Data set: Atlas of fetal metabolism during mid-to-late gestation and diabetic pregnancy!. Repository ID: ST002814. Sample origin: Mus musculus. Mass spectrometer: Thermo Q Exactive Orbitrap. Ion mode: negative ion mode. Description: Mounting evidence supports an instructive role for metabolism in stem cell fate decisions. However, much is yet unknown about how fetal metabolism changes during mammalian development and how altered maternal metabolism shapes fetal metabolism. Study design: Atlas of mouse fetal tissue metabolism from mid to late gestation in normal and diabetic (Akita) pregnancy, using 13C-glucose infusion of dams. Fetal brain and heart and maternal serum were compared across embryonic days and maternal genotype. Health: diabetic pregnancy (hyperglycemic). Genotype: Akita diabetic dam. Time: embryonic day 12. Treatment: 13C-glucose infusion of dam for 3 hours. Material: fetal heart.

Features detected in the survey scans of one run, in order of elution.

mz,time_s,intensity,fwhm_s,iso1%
734.5761,1155,1.5e4,38,-
780.6028,1155,1.4e4,38,-
550.7215,1155,1.4e4,20,-
596.6652,1159,4.2e4,52,-
538.6990,1159,1.6e4,31,-
562.7113,1159,1.6e4,41,-
786.6102,1159,1.1e4,24,-
634.6201,1162,2.0e4,48,-
698.6184,1162,1.2e4,27,-
116.9268,1165,3.4e4,48,-
476.7259,1169,2.8e4,55,-
182.9963,1169,2.1e4,62,-
514.6809,1169,2.0e4,44,-
401.7819,1169,1.2e4,27,-
614.6359,1169,1.1e4,20,-
636.6183,1169,9.7e3,27,-
233.1018,1169,8.1e3,186,-
474.7277,1172,5.9e4,55,-
430.7374,1172,4.1e4,55,-
512.6826,1172,3.8e4,48,-
636.6832,1172,2.8e4,52,-
574.6827,1172,2.5e4,44,-
538.7254,1172,2.2e4,48,-
696.6203,1172,2.2e4,41,-
612.6385,1172,1.9e4,38,-
638.6818,1172,1.5e4,34,-
536.7270,1176,5.4e4,52,-
674.6381,1176,2.2e4,34,-
432.7358,1176,1.7e4,44,-
498.7718,1176,1.6e4,17,-
676.6372,1176,1.3e4,17,-
514.7081,1176,1.1e4,17,-
129.9986,1176,8.3e3,131,-
314.8495,1179,2.9e4,41,-
116.9921,1179,2.4e4,17,-
336.8074,1179,1.8e4,35,-
396.7944,1179,1.6e4,31,-
117.9532,1179,1.4e4,28,-
518.7324,1179,1.1e4,24,-
155.0698,1179,8.3e3,24,-
340.8283,1182,1.6e4,41,-
272.8365,1182,1.5e4,35,-
392.7726,1182,1.4e4,27,-
403.9209,1182,1.4e4,31,-
502.7589,1182,1.3e4,34,-
496.7518,1182,1.1e4,27,-
297.2421,1182,1.1e4,62,-
161.0024,1182,1.1e4,17,-
436.7866,1182,9.2e3,28,-
256.8945,1182,8.0e3,27,-
184.9515,1186,2.1e4,83,-
294.8502,1186,1.8e4,35,-
365.9652,1186,1.8e4,41,-
276.8940,1186,1.6e4,38,-
190.8904,1186,1.4e4,41,-
238.8836,1186,1.4e4,24,-
358.8365,1186,1.1e4,156,-
425.9029,1186,1.0e4,21,-
354.8174,1186,9.6e3,21,-
145.0854,1186,8.3e3,193,-
232.9038,1190,4.2e4,75,-
182.8979,1190,4.1e4,17,-
380.8209,1190,2.2e4,44,-
498.7355,1190,1.3e4,41,-
161.9430,1190,1.3e4,28,-
480.7782,1190,9.5e3,21,-
254.8616,1193,5.1e4,37,-
298.8753,1193,4.3e4,27,-
376.7982,1193,2.3e4,34,-
442.7677,1193,1.6e4,24,-
404.8389,1193,1.5e4,24,-
482.7609,1193,1.5e4,41,-
303.9651,1193,1.2e4,41,-
266.8915,1193,8.9e3,24,-
172.9155,1196,8.3e4,96,-
266.0095,1196,5.0e4,96,-
156.9379,1196,4.5e4,93,-
278.8761,1196,3.2e4,24,-
360.8243,1196,3.0e4,27,-
320.8326,1196,2.6e4,31,-
364.8470,1196,2.2e4,31,-
426.7940,1196,2.1e4,31,-
343.9574,1196,1.8e4,27,-
324.8547,1196,1.6e4,27,-
256.8623,1196,1.6e4,31,-
409.9290,1196,1.3e4,20,-
388.8500,1196,1.2e4,17,-
466.7867,1196,1.1e4,17,-
306.8662,1196,1.1e4,24,-
166.0602,1196,1.0e4,41,-
158.9357,1196,9.1e3,41,-
192.9143,1196,8.3e3,24,-
216.9298,1200,6.4e4,38,-
182.9345,1200,6.4e4,48,-
210.9247,1200,3.4e4,45,-
174.9165,1200,1.9e4,41,-
178.9017,1200,1.8e4,213,-
222.9095,1200,1.7e4,20,-
306.0018,1200,1.6e4,48,-
387.9474,1200,1.2e4,24,-
